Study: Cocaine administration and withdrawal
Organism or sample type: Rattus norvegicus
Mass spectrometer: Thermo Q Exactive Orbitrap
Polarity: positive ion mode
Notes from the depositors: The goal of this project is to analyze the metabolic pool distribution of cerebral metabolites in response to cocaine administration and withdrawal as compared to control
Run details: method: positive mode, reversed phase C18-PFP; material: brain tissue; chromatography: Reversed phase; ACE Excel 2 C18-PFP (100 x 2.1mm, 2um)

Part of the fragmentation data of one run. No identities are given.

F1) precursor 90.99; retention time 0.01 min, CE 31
Intense [>50%]: [73.10]
Faint [<15%]: [62.32 / 72.06 / 74.99]

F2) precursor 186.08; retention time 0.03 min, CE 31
Intense [>50%]: [167.06 / 169.05 / 169.98]
Moderate [15-50%]: [110.20 / 139.09 / 143.02 / 157.10 / 168.19]
Faint [<15%]: [75.16 / 77.19 / 95.12 / 97.18 / 104.16 / 107.13 / 111.21 / 120.13 / 123.18 / 125.08 / 126.18 / 138.23 / 140.10 / 141.09 / 142.35 / 144.11 / 149.10 / 151.20 / 153.08 / 158.18]

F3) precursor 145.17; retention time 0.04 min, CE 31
Intense [>50%]: [85.12 / 127.09]
Faint [<15%]: [86.11 / 98.14 / 99.09 / 100.13 / 102.05 / 103.19 / 109.15 / 115.03 / 117.23 / 118.14 / 126.25 / 128.11]

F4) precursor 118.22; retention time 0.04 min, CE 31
Intense [>50%]: [72.14 / 100.09]
Moderate [15-50%]: [90.22 / 101.02 / 118.21]
Faint [<15%]: [56.16 / 58.16 / 59.20 / 60.18 / 70.36 / 71.23 / 73.20 / 75.11 / 76.15 / 85.23 / 86.16 / 87.10 / 88.10 / 89.17 / 91.16 / 99.14]

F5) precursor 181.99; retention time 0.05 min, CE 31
Intense [>50%]: [134.17]
Moderate [15-50%]: [133.16 / 135.13 / 163.25 / 163.99]
Faint [<15%]: [105.18 / 123.14 / 136.23 / 137.08 / 138.20 / 139.13 / 140.09 / 149.11 / 153.10 / 154.17 / 155.11 / 161.00 / 162.04 / 165.04]

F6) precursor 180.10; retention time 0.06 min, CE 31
Intense [>50%]: [134.15 / 163.15]
Moderate [15-50%]: [133.16 / 135.22 / 161.10 / 162.09]
Faint [<15%]: [105.12 / 119.21 / 120.18 / 121.16 / 123.19 / 132.29 / 135.94 / 137.18 / 138.22 / 139.22 / 144.41 / 145.12 / 147.02 / 148.10 / 149.04 / 150.02 / 150.99 / 152.08 / 153.10 / 165.12 / 180.26]

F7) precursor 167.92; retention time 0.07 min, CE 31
Intense [>50%]: [149.04 / 150.00]
Moderate [15-50%]: [121.22 / 122.20 / 123.15 / 125.17 / 139.15 / 140.20 / 151.11]
Faint [<15%]: [81.22 / 93.14 / 95.16 / 97.19 / 98.18 / 105.20 / 107.12 / 108.07 / 109.20 / 110.08 / 111.22 / 120.50 / 124.40 / 126.17 / 131.16 / 135.06 / 136.02 / 138.49 / 141.09]

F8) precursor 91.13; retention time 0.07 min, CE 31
Intense [>50%]: [73.14]
Faint [<15%]: [61.11 / 63.25 / 75.22 / 90.99]

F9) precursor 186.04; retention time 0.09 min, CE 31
Intense [>50%]: [167.07 / 169.98]
Moderate [15-50%]: [110.14 / 168.23 / 169.07]
Faint [<15%]: [77.08 / 95.10 / 97.15 / 100.08 / 104.07 / 111.18 / 120.03 / 123.17 / 125.11 / 127.15 / 138.23 / 139.17 / 140.23 / 141.15 / 142.46 / 143.12 / 144.14 / 149.17 / 150.11 / 151.15 / 153.13 / 157.12 / 158.17]

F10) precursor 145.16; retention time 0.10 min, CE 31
Intense [>50%]: [85.14 / 127.10]
Faint [<15%]: [86.19 / 98.19 / 99.15 / 101.97 / 103.23 / 109.25 / 115.14 / 117.19 / 126.24 / 128.10]

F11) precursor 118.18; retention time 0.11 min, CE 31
Intense [>50%]: [72.15 / 100.07]
Moderate [15-50%]: [90.19 / 101.05 / 118.18]
Faint [<15%]: [58.14 / 59.20 / 60.11 / 71.11 / 73.25 / 74.14 / 75.15 / 76.15 / 85.18 / 86.22 / 87.20 / 91.16 / 99.14]

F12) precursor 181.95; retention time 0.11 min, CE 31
Intense [>50%]: [133.14 / 134.16]
Moderate [15-50%]: [135.10 / 163.25 / 163.98]
Faint [<15%]: [105.11 / 110.85 / 121.20 / 123.16 / 136.08 / 137.08 / 138.12 / 139.09 / 140.14 / 148.94 / 150.00 / 153.05 / 154.11 / 161.13 / 162.04 / 165.13 / 180.22]

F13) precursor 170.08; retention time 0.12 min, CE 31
Intense [>50%]: [141.11 / 151.07]
Moderate [15-50%]: [123.15 / 142.15 / 152.09]
Faint [<15%]: [81.15 / 89.14 / 95.14 / 98.18 / 99.01 / 107.14 / 108.47 / 109.25 / 110.23 / 111.13 / 112.29 / 113.19 / 124.15 / 125.07 / 126.37 / 127.11 / 128.22 / 133.18 / 137.17 / 138.16 / 139.07 / 143.17 / 153.14]

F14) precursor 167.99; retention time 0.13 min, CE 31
Intense [>50%]: [149.10 / 150.01 / 151.14]
Moderate [15-50%]: [107.14 / 121.08 / 122.10 / 123.11 / 125.14 / 139.16 / 140.21]
Faint [<15%]: [74.11 / 81.27 / 93.14 / 95.16 / 105.17 / 108.22 / 109.19 / 111.04 / 120.15 / 124.17 / 126.07 / 131.04 / 132.11 / 135.09 / 136.24 / 138.14 / 141.16 / 148.26]

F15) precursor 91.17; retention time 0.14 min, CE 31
Intense [>50%]: [73.15]
Faint [<15%]: [59.05 / 63.26 / 71.95 / 75.21]

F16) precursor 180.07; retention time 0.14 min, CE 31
Intense [>50%]: [163.08]
Moderate [15-50%]: [133.15 / 134.14 / 135.17 / 162.04]
Faint [<15%]: [97.07 / 105.19 / 109.24 / 119.20 / 121.10 / 123.17 / 125.14 / 132.11 / 136.17 / 137.27 / 138.18 / 144.13 / 145.11 / 147.01 / 147.94 / 149.03 / 150.07 / 150.99 / 152.15 / 153.15 / 161.16 / 164.45 / 165.16]

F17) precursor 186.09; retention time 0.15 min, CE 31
Intense [>50%]: [167.07 / 169.03 / 170.00]
Moderate [15-50%]: [110.14 / 142.87 / 157.10 / 168.08]
Faint [<15%]: [77.12 / 95.10 / 97.25 / 100.14 / 104.09 / 109.21 / 111.10 / 120.05 / 123.14 / 125.07 / 126.15 / 138.19 / 139.17 / 140.12 / 141.04 / 143.99 / 149.23 / 150.24 / 151.13 / 153.08 / 158.12]

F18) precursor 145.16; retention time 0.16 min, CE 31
Intense [>50%]: [85.15 / 127.06]
Faint [<15%]: [86.18 / 98.21 / 99.10 / 102.01 / 103.13 / 115.11 / 117.15 / 126.24 / 128.13]

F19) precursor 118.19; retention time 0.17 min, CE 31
Intense [>50%]: [72.12]
Moderate [15-50%]: [90.19 / 100.08 / 101.16 / 118.09]
Faint [<15%]: [56.11 / 57.38 / 58.13 / 59.17 / 60.08 / 70.07 / 73.15 / 74.22 / 75.13 / 76.17 / 85.20 / 86.19 / 87.18 / 89.19 / 91.09 / 97.95 / 99.34]

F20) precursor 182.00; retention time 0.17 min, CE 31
Intense [>50%]: [134.14]
Moderate [15-50%]: [133.10 / 135.13 / 163.21 / 163.97]
Faint [<15%]: [105.07 / 109.07 / 121.09 / 123.11 / 136.16 / 137.08 / 138.23 / 139.10 / 140.19 / 145.17 / 149.05 / 153.24 / 154.15 / 155.14 / 161.26 / 162.07 / 165.09]

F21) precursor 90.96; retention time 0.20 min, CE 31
Intense [>50%]: [73.12]
Moderate [15-50%]: [72.43]
Faint [<15%]: [59.32 / 62.22 / 63.09]

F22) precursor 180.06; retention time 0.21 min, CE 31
Intense [>50%]: [163.08]
Moderate [15-50%]: [133.15 / 134.11 / 135.18 / 162.00]
Faint [<15%]: [105.12 / 107.09 / 119.17 / 120.30 / 121.24 / 123.18 / 132.31 / 137.16 / 138.19 / 144.08 / 145.02 / 146.99 / 148.03 / 149.97 / 151.03 / 152.09 / 153.13 / 161.09 / 164.26 / 165.09 / 180.02]

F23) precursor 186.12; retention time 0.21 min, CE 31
Intense [>50%]: [167.10 / 169.04 / 170.10]
Moderate [15-50%]: [110.13 / 142.91 / 168.22]
Faint [<15%]: [74.10 / 77.13 / 95.05 / 97.17 / 100.11 / 104.12 / 111.16 / 120.00 / 121.17 / 123.16 / 125.25 / 138.14 / 139.16 / 140.11 / 141.11 / 146.07 / 149.12 / 150.29 / 151.15 / 153.11 / 157.13 / 158.17]

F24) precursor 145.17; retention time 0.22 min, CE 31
Intense [>50%]: [85.13 / 127.06]
Faint [<15%]: [86.13 / 98.12 / 99.14 / 100.21 / 101.96 / 103.08 / 109.09 / 115.15 / 117.06 / 118.09 / 125.98 / 128.03]

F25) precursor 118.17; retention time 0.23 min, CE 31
Intense [>50%]: [72.12 / 100.10]
Moderate [15-50%]: [90.26 / 101.03 / 118.17]
Faint [<15%]: [55.56 / 57.44 / 58.19 / 59.09 / 60.17 / 70.20 / 71.25 / 73.16 / 74.10 / 75.12 / 76.18 / 85.21 / 86.22 / 87.05 / 89.58 / 91.28 / 99.02]

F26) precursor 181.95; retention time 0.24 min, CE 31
Intense [>50%]: [134.16]
Moderate [15-50%]: [133.16 / 135.13 / 163.33 / 164.09]
Faint [<15%]: [105.08 / 107.06 / 121.17 / 123.15 / 136.16 / 138.21 / 139.11 / 140.16 / 149.04 / 149.98 / 153.08 / 153.99 / 161.01 / 162.05 / 165.00]

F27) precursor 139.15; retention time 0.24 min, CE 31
Intense [>50%]: [121.08]
Faint [<15%]: [69.09 / 81.10 / 83.13 / 93.10 / 95.11 / 97.17 / 110.18 / 111.17 / 122.10]

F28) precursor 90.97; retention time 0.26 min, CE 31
Intense [>50%]: [73.19]
Moderate [15-50%]: [72.54]
Faint [<15%]: [61.24 / 62.11 / 63.03 / 91.17]

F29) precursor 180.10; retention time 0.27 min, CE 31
Intense [>50%]: [134.16 / 163.16]
Moderate [15-50%]: [133.09 / 135.15 / 162.11]
Faint [<15%]: [105.18 / 119.24 / 120.15 / 121.18 / 123.24 / 124.23 / 132.10 / 136.23 / 137.19 / 138.23 / 139.15 / 144.43 / 145.07 / 147.08 / 148.09 / 149.04 / 150.01 / 151.04 / 152.06 / 153.18 / 160.99 / 164.08 / 165.22]

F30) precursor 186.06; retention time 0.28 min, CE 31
Intense [>50%]: [167.05 / 170.02]
Moderate [15-50%]: [110.19 / 142.92 / 168.28 / 169.11]
Faint [<15%]: [75.17 / 77.13 / 95.06 / 100.16 / 104.17 / 109.38 / 111.11 / 115.06 / 120.09 / 123.23 / 125.24 / 138.22 / 139.10 / 140.19 / 141.22 / 144.01 / 149.18 / 150.33 / 151.16 / 153.15 / 157.09 / 158.18]
